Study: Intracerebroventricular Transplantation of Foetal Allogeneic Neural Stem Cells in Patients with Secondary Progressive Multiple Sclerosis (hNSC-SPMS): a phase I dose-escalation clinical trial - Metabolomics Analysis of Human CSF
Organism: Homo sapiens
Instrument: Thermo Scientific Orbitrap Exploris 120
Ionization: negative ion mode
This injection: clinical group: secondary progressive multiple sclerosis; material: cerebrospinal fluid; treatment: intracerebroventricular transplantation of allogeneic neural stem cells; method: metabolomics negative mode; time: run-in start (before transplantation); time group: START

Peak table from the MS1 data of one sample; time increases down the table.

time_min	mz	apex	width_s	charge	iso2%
2.13	818.592	7.9e5	19	-	-
2.13	345.032	7.0e5	1	-	-
2.13	359.048	5.9e5	1	-	-
2.13	779.564	4.1e5	3	-	-
2.13	826.560	3.8e5	3	-	-
2.13	841.579	3.0e5	6	-	-
2.13	295.155	2.8e5	1	-	-
2.13	869.610	2.6e5	4	-	-
2.14	747.566	4.0e5	3	1	-
2.14	371.138	4.0e5	6	-	-
2.14	598.099	3.6e5	3	-	-
2.14	746.513	3.4e5	5	-	-
2.14	745.118	3.2e5	4	-	-
2.14	433.012	2.4e5	1	-	-
2.14	263.060	7.9e5	1	-	-
2.14	686.152	1.5e5	4	-	-
2.15	357.014	1.3e6	2	1	18
2.15	377.004	1.3e6	1	-	-
2.15	513.059	5.9e5	1	-	-
2.15	195.139	3.6e5	1	-	-
2.15	203.108	3.5e5	1	-	-
2.15	405.268	2.5e5	5	-	-
2.15	335.117	2.4e5	2	-	-
2.15	507.122	2.2e5	11	-	-
2.15	792.531	2.0e5	7	-	-
2.15	357.247	1.8e5	6	-	-
2.15	465.074	1.7e5	1	-	-
2.15	501.051	1.7e5	1	-	-
2.15	284.268	1.0e5	6	-	-
2.15	447.064	1.4e6	2	1	20
2.15	671.100	1.3e6	6	1	-
2.15	377.300	5.6e5	2	-	-
2.15	421.030	3.1e5	2	-	-
2.15	674.097	2.5e5	3	-	-
2.15	413.166	2.2e5	1	-	-
2.15	521.137	1.4e5	7	-	-
2.15	405.304	1.3e5	2	-	-
2.15	417.268	1.2e5	7	-	-
2.15	141.017	5.4e5	9	-	-
2.15	852.576	2.4e5	3	-	-
2.15	746.119	2.1e5	4	1	-
2.15	313.202	2.1e5	3	-	-
2.15	311.117	2.0e5	4	-	-
2.15	745.137	1.6e5	6	-	-
2.15	302.023	1.6e5	1	-	-
2.15	744.140	1.3e5	7	-	-
2.15	445.242	1.2e5	2	-	-
2.16	169.123	7.9e5	2	-	-
2.16	467.232	4.2e5	1	-	-
2.16	761.581	2.4e5	6	-	-
2.16	392.317	1.0e5	3	-	-
2.16	404.292	1.0e5	6	-	-
2.16	797.126	9.0e4	3	-	-
2.16	275.036	1.0e6	1	-	-
2.16	303.075	9.1e5	1	-	-
2.16	195.015	7.5e5	1	-	-
2.16	289.059	5.5e5	1	-	-
2.16	397.190	5.2e5	1	-	-
2.16	277.033	4.7e5	1	-	-
2.16	168.020	4.3e5	1	-	-
2.16	819.595	3.9e5	7	1	-
2.16	670.176	2.3e5	6	-	-
2.16	765.527	2.2e5	4	-	-
2.16	281.249	1.8e5	5	-	-
2.16	745.550	1.7e5	4	-	-
2.16	207.106	1.6e5	6	-	-
2.16	134.047	1.6e5	2	-	-
2.16	738.508	1.0e5	4	-	-
2.16	118.016	8.7e4	5	-	-
2.17	165.041	1.4e6	1	-	-
2.17	207.139	5.5e5	1	-	-
2.17	129.056	1.6e5	6	-	-
2.17	874.491	1.5e5	7	-	-
2.17	229.181	1.1e5	1	-	-
2.17	687.150	1.0e5	2	-	-
2.17	255.233	9.8e5	42	-	-
2.17	432.032	3.8e5	3	-	-
2.17	451.040	3.4e5	3	-	-
2.17	427.182	1.7e5	6	-	-
2.17	191.108	1.5e5	2	-	-
2.17	219.103	1.3e5	1	-	-
2.18	449.043	1.2e6	2	-	-
2.18	136.892	8.5e5	10	-	-
2.18	253.075	7.2e5	1	-	-
2.18	135.895	2.7e5	4	-	-
2.18	446.170	2.0e5	5	-	-
2.18	421.263	1.7e5	6	-	-
2.18	759.566	1.6e5	4	-	-
2.18	155.002	1.5e5	6	-	-
2.18	213.150	1.3e5	1	-	-
2.18	339.236	1.1e5	6	-	-
2.18	308.198	1.0e5	6	-	-
2.18	375.060	8.8e5	1	-	-
2.18	429.180	8.5e5	12	1	-
2.18	425.053	7.6e5	1	-	-
2.18	419.151	4.6e5	3	-	-
2.18	383.175	4.6e5	6	-	-
2.18	316.057	3.9e5	2	-	-
2.18	366.163	3.7e5	6	-	-
2.18	125.900	1.6e5	4	-	-
2.18	748.116	1.3e5	2	-	-
2.18	393.070	1.2e5	2	-	-
2.18	168.023	1.1e5	2	-	-
2.18	377.273	1.0e5	2	-	-
2.18	137.892	9.6e4	4	-	-
2.18	489.147	9.0e4	4	-	-
2.19	487.419	8.5e5	1	1	-
2.19	343.052	5.2e5	1	-	-
2.19	463.328	3.5e5	1	-	-
2.19	427.051	3.5e5	1	-	-
2.19	357.068	3.3e5	1	-	-
2.19	393.105	2.1e5	3	-	-
2.19	813.547	1.9e5	4	-	-
2.19	462.116	1.6e5	4	-	-
2.19	419.283	1.5e5	5	-	-
2.19	150.009	1.4e5	2	-	-
2.19	282.995	4.7e5	2	-	-
2.19	587.221	3.8e5	1	-	-
2.19	450.043	3.7e5	3	-	-
2.19	433.030	3.7e5	2	-	-
2.19	940.162	2.5e5	6	1	-
2.19	443.123	2.1e5	2	-	-
2.19	403.252	2.0e5	5	-	-
2.19	867.595	1.5e5	4	-	-
2.19	180.957	1.4e5	2	-	-
2.19	417.322	1.2e5	5	-	-
2.19	525.041	9.4e4	4	-	-
2.19	221.067	8.6e4	3	-	-
2.19	746.138	8.4e4	3	-	-
2.19	445.354	7.7e4	2	-	-
2.19	495.049	1.1e6	1	1	-
2.19	520.394	1.1e6	5	-	-
2.19	509.064	6.9e5	1	-	-
2.19	409.136	5.5e5	1	-	-
2.19	255.197	3.9e5	1	-	-
2.19	803.197	3.7e5	7	1	-
2.19	381.195	2.1e5	7	-	-
2.19	897.153	2.0e5	6	-	-
2.19	455.267	1.3e5	6	-	-
2.19	66.010	1.2e5	5	-	-
2.19	597.082	1.2e5	2	-	-
2.20	366.222	1.4e6	6	-	-
2.20	403.289	3.6e5	7	-	-
2.20	277.181	3.4e5	1	-	-
2.20	334.137	2.7e5	2	-	-
2.20	391.125	2.2e5	2	-	-
2.20	820.600	1.2e5	2	-	-
2.20	469.103	6.8e4	3	-	-
2.20	161.046	7.4e5	2	-	-
2.20	315.021	2.7e5	3	-	-
2.20	253.217	2.2e5	4	-	-
2.20	821.116	1.8e5	6	-	-
2.20	251.096	1.6e5	2	-	-
2.20	307.200	1.6e5	7	-	-
2.20	369.301	1.5e5	4	-	-
2.20	147.959	1.1e5	4	-	-
2.20	672.172	7.7e4	3	-	-
2.20	467.123	7.6e4	2	-	-
2.20	236.096	7.4e4	2	-	-
2.21	376.078	4.9e5	1	-	-
2.21	194.082	4.9e5	1	-	-
2.21	378.294	2.7e5	5	-	-
2.21	451.077	2.5e5	1	-	-
2.21	253.181	2.2e5	2	-	-
2.21	823.115	1.2e5	3	-	-
2.21	943.159	8.6e4	2	-	-
2.21	185.118	8.2e4	2	-	-
2.21	227.165	1.8e5	1	-	-
2.21	434.991	1.5e5	1	-	-
2.21	163.040	9.1e4	2	-	-
2.21	875.494	8.9e4	4	-	-
2.21	279.233	7.3e4	2	-	-
2.22	327.218	7.2e5	2	1	-
2.22	311.063	6.0e5	1	-	-
2.22	313.239	5.2e5	1	-	-
2.22	153.869	1.0e5	3	-	-
2.22	343.268	9.3e4	4	-	-
2.22	217.123	7.4e4	2	-	-
2.22	367.215	6.1e5	5	-	-
2.22	463.059	4.9e5	1	1	23
2.22	527.075	2.7e5	1	-	-
2.22	593.373	1.7e5	7	-	-
2.22	405.304	1.6e5	3	-	-
2.22	348.203	1.1e5	3	-	-
2.22	773.533	8.5e4	2	-	-
2.22	421.299	7.6e4	3	-	-
2.22	522.390	6.9e4	1	-	-
2.23	449.043	1.3e6	1	1	-
2.23	431.033	1.1e6	1	1	-
2.23	425.185	1.1e6	8	1	-
2.23	893.156	8.8e5	5	1	65
2.23	391.019	8.1e5	1	1	-
2.23	655.159	7.7e5	7	1	35
2.23	449.295	6.9e5	5	1	-
2.23	241.181	5.6e5	1	-	-
2.23	306.197	5.3e5	8	-	-
2.23	403.325	4.7e5	6	-	-
2.23	517.046	3.8e5	1	-	-
2.23	669.175	3.7e5	5	-	-
2.23	461.116	3.6e5	9	-	-
2.23	412.171	2.9e5	4	-	-
2.23	367.161	2.5e5	7	-	-
2.23	279.196	2.5e5	1	-	-
2.23	391.289	2.4e5	7	-	-
2.23	284.974	2.3e5	2	-	-
2.23	367.222	2.2e5	6	-	-
2.23	377.004	1.6e5	2	-	-
2.23	671.173	1.5e5	6	-	-
2.23	390.277	1.4e5	2	-	-
2.23	898.152	1.3e5	4	-	-
2.23	611.402	1.3e5	3	-	-
2.23	71.014	1.2e5	7	-	-
2.23	378.301	1.1e5	4	-	-
2.23	283.155	1.0e5	1	-	-
2.23	375.042	1.3e6	1	-	-
2.23	389.095	1.3e6	1	1	16
2.23	225.008	1.0e6	2	-	-
2.23	240.023	1.0e6	1	-	-
2.23	311.223	8.5e5	1	1	-
2.23	352.202	7.6e5	5	1	23
2.23	417.341	5.0e5	5	-	-
2.23	118.927	4.3e5	3	-	-
2.23	391.270	3.8e5	1	-	-
2.23	405.286	3.7e5	2	-	-
2.23	225.150	3.5e5	2	-	-
2.23	473.385	3.2e5	5	-	-
2.23	579.358	2.1e5	7	-	-
2.23	445.085	1.9e5	3	-	-
2.23	357.068	1.9e5	2	-	-
2.23	465.307	1.8e5	7	-	-
2.23	507.031	1.6e5	7	-	-
2.23	226.007	1.6e5	2	-	-
2.23	822.117	1.6e5	4	-	-
2.23	731.067	1.3e5	3	-	-
2.23	343.249	1.2e5	2	-	-
2.23	846.618	1.1e5	2	-	-
2.23	227.004	1.1e5	2	-	-
2.23	463.113	1.1e5	2	-	-
2.23	701.594	1.0e5	2	-	-
2.23	876.505	9.8e4	2	-	-
2.23	617.482	8.5e4	3	-	-
2.23	495.300	8.2e4	3	-	-
2.23	687.579	7.5e4	3	-	-
2.23	508.121	6.4e4	2	-	-
2.24	521.397	1.5e5	4	-	-
2.24	368.219	1.5e5	4	-	-
2.24	469.283	1.3e5	4	-	-
2.24	389.077	1.4e6	1	-	-
2.24	803.106	4.9e5	6	1	57
2.24	259.119	4.9e5	1	-	-
2.24	451.291	2.7e5	6	-	-
2.24	452.072	1.4e5	4	-	-
2.24	593.122	1.3e5	7	-	-
2.24	645.130	1.1e5	3	-	-
2.24	611.384	8.4e4	3	-	-
2.24	377.299	7.7e5	5	-	-
2.24	330.073	4.3e5	1	-	-
2.24	389.040	2.4e5	1	-	-
2.24	172.142	9.2e4	1	-	-
2.25	166.040	1.2e6	1	-	-
2.25	317.055	1.0e6	1	-	-
2.25	149.010	1.0e6	1	-	-
2.25	301.041	7.8e5	1	-	-
2.25	379.216	5.3e5	2	-	-
2.25	787.532	4.3e5	5	-	-
2.25	468.290	4.1e5	12	-	-
2.25	101.024	3.7e5	9	-	-
2.25	742.540	3.2e5	2	-	-
2.26	361.081	1.5e6	1	-	-
2.26	353.049	1.1e6	1	-	-
2.26	445.239	3.1e5	9	-	-
2.26	772.529	2.9e5	7	-	-
2.26	125.899	2.2e5	5	-	-
2.26	132.900	2.0e5	4	-	-
2.27	225.008	1.3e6	1	-	-
2.27	89.024	9.7e5	3	-	-
2.27	243.197	6.9e5	1	-	-
2.27	407.265	6.0e5	5	-	-
2.27	812.545	5.8e5	5	-	-
2.27	454.274	5.1e5	3	-	-
2.27	868.608	4.9e5	12	-	-
2.27	511.080	4.0e5	2	-	-
2.27	510.364	3.8e5	2	-	-
2.27	302.985	3.8e5	2	-	-
2.27	764.524	3.7e5	5	-	-
2.27	136.863	3.5e5	4	-	-
2.27	528.070	3.2e5	2	-	-
2.27	716.524	3.0e5	2	-	-
2.27	748.529	2.2e5	7	-	-
2.27	838.560	8.3e5	6	1	-
2.27	811.532	5.9e5	5	-	-
2.27	307.194	3.6e5	2	-	-
2.27	221.121	3.5e5	2	-	-
2.27	836.545	3.3e5	4	-	-
2.28	226.987	5.7e5	1	-	-
2.28	477.093	2.6e5	1	-	-
2.28	834.529	1.6e5	3	-	-
2.28	700.528	1.2e5	6	-	-
2.28	317.037	1.3e6	1	-	-
2.28	393.070	1.0e6	1	-	-
2.28	503.069	8.0e5	1	-	-
2.28	439.075	7.6e5	1	-	-
2.28	479.108	7.5e5	1	1	-
2.28	453.092	5.4e5	1	-	-
2.28	495.049	4.3e5	2	-	-
2.28	509.009	3.8e5	1	-	-
2.28	277.033	1.4e5	4	-	-
2.28	874.490	3.6e5	1	-	-
2.28	701.513	2.1e5	7	-	-
2.28	367.222	1.9e5	3	-	-
2.28	112.988	1.3e5	6	-	-
2.29	375.042	1.1e6	1	-	-
2.29	596.120	5.5e5	2	1	-
2.29	730.142	5.5e5	3	-	-
2.29	595.102	5.3e5	2	1	41
2.29	505.052	4.1e5	1	-	-
2.29	523.062	3.8e5	2	-	-
2.29	789.548	2.5e5	3	-	-
2.29	953.123	2.3e5	3	-	-
2.29	639.128	2.3e5	2	-	-
2.29	71.014	1.4e5	3	-	-
2.29	827.563	1.2e5	4	-	-
2.29	866.592	1.2e5	3	-	-
2.29	499.072	1.4e6	1	1	67
2.29	445.085	1.2e6	1	1	32
2.29	463.095	9.5e5	1	1	31
2.29	689.145	8.2e5	2	-	-
2.29	357.014	6.0e5	2	-	-
2.29	242.038	5.6e5	1	-	-
2.29	82.954	5.3e5	10	-	-
2.29	167.020	4.3e5	1	-	-
2.29	282.995	3.7e5	2	-	-
2.29	227.022	3.6e5	1	-	-
2.29	929.133	3.1e5	5	-	-
2.29	788.544	3.0e5	6	-	-
2.29	298.051	2.5e5	2	-	-
2.29	732.139	2.5e5	2	-	-
2.29	301.006	2.4e5	2	-	-
2.29	745.118	2.4e5	3	-	-
2.29	391.019	2.3e5	4	-	-
2.29	311.063	2.3e5	2	-	-
2.29	579.070	1.9e5	3	-	-
2.29	630.145	1.8e5	2	-	-
2.29	277.184	1.8e5	4	-	-
2.29	792.531	1.7e5	6	-	-
2.29	367.125	1.7e5	1	-	-
2.30	353.049	1.1e6	1	-	-
2.30	387.097	9.7e5	1	-	-
2.30	509.101	7.1e5	1	-	-
2.30	317.072	6.7e5	1	-	-
2.30	519.104	6.3e5	1	-	-
2.30	269.034	4.6e5	1	-	-
2.30	99.926	4.4e5	4	-	-
2.30	619.283	3.8e5	1	-	-
2.30	945.183	3.0e5	4	-	-
2.30	620.285	2.6e5	1	-	-
2.30	376.074	2.6e5	1	-	-
2.30	134.047	1.7e5	3	-	-
2.30	592.364	1.5e5	3	-	-
2.30	118.016	1.3e5	6	-	-
2.30	242.060	1.2e5	4	-	-
2.30	635.037	1.4e6	1	1	67
2.30	356.084	4.3e5	1	-	-
2.30	125.900	2.5e5	7	-	-
2.30	439.183	1.3e5	2	-	-
2.30	147.959	1.2e5	5	-	-
2.31	595.120	9.0e5	4	-	-
2.31	463.059	8.9e5	4	1	22
2.31	581.104	5.1e5	3	1	-
2.31	629.144	3.8e5	3	-	-
2.31	353.207	1.4e5	3	-	-
2.31	341.196	9.6e4	4	-	-
2.31	688.144	1.5e6	2	-	-
2.31	729.142	9.5e5	3	-	-
2.31	593.122	8.1e5	3	1	-
2.31	690.142	5.2e5	2	1	-
2.31	271.228	4.7e5	2	1	-
2.31	731.140	4.5e5	2	-	-
2.31	156.945	2.3e5	3	-	-
2.31	256.236	2.1e5	5	-	-
2.31	828.576	1.7e5	4	-	-
2.31	129.056	1.4e5	6	-	-
2.31	267.197	1.3e5	2	-	-
2.31	266.151	1.3e5	3	-	-
2.31	611.383	1.1e5	5	-	-
2.31	773.531	1.0e5	1	-	-
2.32	376.041	1.3e6	1	-	-
2.32	367.262	1.2e6	6	-	-
2.32	669.121	1.1e6	2	1	33
2.32	715.126	9.1e5	3	-	-
2.32	716.126	7.0e5	2	1	24
2.32	705.097	6.6e5	2	1	75
2.32	377.039	4.4e5	1	-	-
2.32	943.185	4.0e5	2	1	-
2.32	930.133	3.2e5	3	-	-
2.32	931.131	3.2e5	6	-	-
2.32	946.182	2.4e5	4	-	-
2.32	732.116	2.1e5	2	-	-
2.32	107.923	2.1e5	4	-	-
2.32	933.130	1.7e5	5	1	-
